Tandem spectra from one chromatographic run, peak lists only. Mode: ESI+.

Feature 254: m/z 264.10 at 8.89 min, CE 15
254.0189:42 246.1053:47 242.2379:34 219.9755:53 218.0985:39 210.0875:43 210.0831:72 207.0296:44 192.0789:47 189.0201:38 174.0854:97 156.0763:62 155.8756:41 154.9934:33 153.9712:65 152.9369:34 141.0791:100 132.0785:98 124.0851:42 123.0980:44 110.0595:49 102.0715:52 88.0344:34 85.0404:59 84.9723:67 81.0464:50 71.0619:36 71.0493:80

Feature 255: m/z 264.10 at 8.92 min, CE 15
264.0962:26 236.0117:42 228.0957:27 225.0618:22 221.0928:30 208.8971:27 208.1702:45 200.1053:30 185.1054:39 174.9803:33 156.0806:30 144.0782:100 142.0048:31 133.0842:24 132.0777:40 129.0854:44 120.0650:38 119.0626:23 116.9991:50 110.0730:40 98.9879:48 98.0716:20 81.0804:20 81.0486:33 73.0585:42 72.0564:54 60.0583:27 55.0689:38

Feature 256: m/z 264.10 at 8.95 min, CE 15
228.1127:54 228.0989:76 223.8839:85 210.9763:53 210.0865:59 205.0734:58 189.1297:42 188.9330:40 183.9250:73 180.9777:55 174.0899:82 162.9830:56 156.0792:44 147.9682:58 147.0078:44 132.0764:100 129.8459:50 129.0872:66 127.0772:45 125.9754:47 122.9875:73 122.0728:69 120.1033:48 118.0036:65 110.0713:97 98.9887:51 95.1009:42 73.0596:50

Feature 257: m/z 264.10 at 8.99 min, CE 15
252.0436:27 246.1046:100 236.0319:32 226.8881:29 219.0254:24 216.9807:23 210.0942:50 210.0855:29 208.9276:22 204.2319:44 190.9058:22 188.2157:26 185.9225:33 159.2051:28 152.1224:26 149.1434:27 132.0776:38 119.0711:42 114.0657:52 109.0898:32 108.0584:23 98.9905:37 98.9869:29 95.0988:23 90.9634:23 85.0416:23 69.0596:26 68.0620:26

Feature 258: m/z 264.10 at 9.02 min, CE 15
246.1050:78 228.0982:49 220.1912:44 210.0827:72 196.9616:38 195.9249:41 189.0177:70 185.9747:53 172.9885:38 170.8906:43 162.9933:37 147.0069:39 146.9859:39 146.0724:44 134.0616:36 132.0802:49 131.0977:37 129.8992:36 124.9700:55 116.9970:62 115.0520:52 114.0687:100 114.0648:55 96.0567:46 84.0572:52 72.9500:39 67.0695:38 55.0317:36

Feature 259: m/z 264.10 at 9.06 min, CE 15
246.1948:40 246.1037:47 240.0271:31 225.0370:71 210.0860:33 204.9769:30 204.0944:29 199.1179:32 189.0201:27 187.0213:35 172.0968:44 170.0948:36 158.8283:27 154.1011:27 150.1376:38 150.1029:35 136.0884:32 132.0786:100 129.0840:32 128.0859:31 124.1071:35 114.0667:36 110.9882:40 110.0759:29 109.0650:29 88.0340:35 87.0579:38 84.0568:37

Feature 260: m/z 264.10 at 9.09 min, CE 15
259.1329:32 246.1014:40 243.0985:45 230.9954:42 228.0927:77 215.0491:27 207.0240:26 203.1262:43 199.9751:29 174.0892:100 158.0928:30 156.0779:50 138.0684:41 137.0206:26 136.9413:29 131.9665:35 131.8769:34 127.0659:28 124.0538:30 114.0686:35 110.0738:39 99.0606:30 97.0975:24 94.0775:24 81.0827:28 80.0632:28 73.0594:33 60.0576:42

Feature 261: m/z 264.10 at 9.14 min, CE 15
246.2299:37 246.1053:100 243.0454:38 238.9524:42 235.9997:30 228.0923:57 216.0213:36 212.1196:40 210.0829:41 186.9793:38 179.9229:41 177.1027:30 173.9958:36 166.1701:37 163.0505:38 159.0068:89 156.9653:27 144.0804:34 123.1123:34 119.0994:61 118.0780:55 115.0729:28 114.0689:74 98.9868:43 97.0414:48 83.0235:32 68.0606:60 67.9501:26

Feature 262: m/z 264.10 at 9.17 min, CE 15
246.1082:77 246.0980:40 245.9442:35 224.9346:35 219.8831:39 218.8799:35 210.0873:100 204.8463:36 204.0694:35 189.0152:53 186.0089:71 185.9713:72 174.0823:36 167.0157:36 156.0753:47 132.0784:64 130.0884:38 129.0854:46 128.0201:51 126.0667:49 111.1286:59 111.0558:90 103.0648:46 98.9908:65 98.9865:34 97.1142:38 95.0984:70 64.9910:43

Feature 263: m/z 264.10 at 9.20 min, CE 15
262.1141:31 242.8864:32 228.0959:43 224.1258:30 215.0203:52 210.0848:100 196.0054:31 192.0764:60 184.1211:33 180.9033:38 177.9498:37 159.0137:41 158.9732:40 155.9662:50 153.0853:30 145.0206:33 144.0757:54 132.0802:65 128.0728:77 120.9934:43 117.0001:38 114.0667:82 98.9865:34 91.0707:37 83.9426:31 82.0786:31 72.9502:33 60.0574:66

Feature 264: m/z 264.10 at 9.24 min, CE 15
244.0048:49 230.9293:32 228.0960:79 225.0335:52 224.1531:33 223.8117:32 218.8765:35 201.0028:38 198.8677:44 194.1438:47 189.0185:75 168.8811:58 165.0788:37 152.0859:99 146.9723:33 144.0924:49 135.1111:34 132.0793:70 114.0690:51 110.0724:41 98.0752:36 98.0714:100 93.0837:36 91.0718:48 84.0569:33 80.9613:48 72.0587:52 61.0427:72

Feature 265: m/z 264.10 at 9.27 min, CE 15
246.1039:40 224.9898:39 223.0114:26 217.0858:28 207.9651:20 207.0276:100 197.9318:20 194.9394:48 192.9913:38 189.0199:23 188.9321:24 178.1014:20 174.0881:35 157.0829:29 156.0763:46 143.0639:18 139.0720:32 138.0143:20 133.9237:19 132.0775:19 128.9683:18 128.0833:41 118.0769:23 114.0703:25 110.0733:26 108.9717:29 72.0564:25 69.0461:22

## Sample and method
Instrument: Waters SYNAPT G2-S
